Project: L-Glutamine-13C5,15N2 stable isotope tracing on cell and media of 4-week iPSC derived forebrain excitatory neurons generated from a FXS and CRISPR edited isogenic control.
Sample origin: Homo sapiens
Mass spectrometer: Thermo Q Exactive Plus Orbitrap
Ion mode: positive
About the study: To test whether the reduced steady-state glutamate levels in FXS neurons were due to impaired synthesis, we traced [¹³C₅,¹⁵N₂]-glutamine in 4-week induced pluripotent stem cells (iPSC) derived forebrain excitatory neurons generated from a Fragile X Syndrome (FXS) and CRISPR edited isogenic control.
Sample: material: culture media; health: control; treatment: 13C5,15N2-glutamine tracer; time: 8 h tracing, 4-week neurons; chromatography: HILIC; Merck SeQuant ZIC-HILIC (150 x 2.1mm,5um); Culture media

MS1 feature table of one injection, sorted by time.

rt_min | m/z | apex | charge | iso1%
1.42 | 253.191 | 2.9e4 | - | -
1.45 | 168.066 | 2.9e4 | - | -
1.45 | 198.186 | 2.9e4 | - | -
1.45 | 140.011 | 2.4e4 | - | -
1.45 | 227.139 | 2.3e4 | - | -
1.47 | 340.315 | 3.8e4 | - | -
1.47 | 171.077 | 3.2e4 | - | -
1.47 | 332.280 | 3.1e4 | - | -
1.47 | 210.149 | 3.0e4 | - | -
1.47 | 110.097 | 2.8e4 | - | -
1.49 | 133.064 | 5.4e4 | - | -
1.49 | 296.052 | 4.9e4 | - | -
1.49 | 124.112 | 3.5e4 | - | -
1.49 | 164.107 | 2.6e4 | - | -
1.52 | 297.243 | 3.6e4 | - | -
1.52 | 244.933 | 2.7e4 | - | -
1.54 | 186.185 | 2.9e4 | - | -
1.59 | 194.093 | 3.7e4 | - | -
1.59 | 170.129 | 3.0e4 | - | -
1.59 | 214.108 | 2.9e4 | - | -
1.59 | 135.092 | 2.8e4 | - | -
1.62 | 225.196 | 3.2e4 | - | -
1.64 | 122.060 | 4.4e4 | - | -
1.64 | 173.165 | 3.5e4 | - | -
1.64 | 107.086 | 2.9e4 | - | -
1.66 | 212.128 | 2.9e4 | - | -
1.66 | 93.045 | 2.6e4 | - | -
1.66 | 267.195 | 2.5e4 | - | -
1.66 | 392.288 | 2.5e4 | - | -
1.66 | 97.065 | 2.5e4 | - | -
1.69 | 306.072 | 4.3e4 | - | -
1.69 | 257.150 | 4.2e4 | - | -
1.69 | 209.154 | 4.1e4 | - | -
1.69 | 94.046 | 4.0e4 | - | -
1.69 | 228.146 | 3.7e4 | - | -
1.69 | 212.184 | 3.7e4 | - | -
1.71 | 185.201 | 9.8e4 | - | -
1.71 | 209.060 | 4.2e4 | - | -
1.71 | 171.077 | 3.9e4 | - | -
1.71 | 150.027 | 3.5e4 | - | -
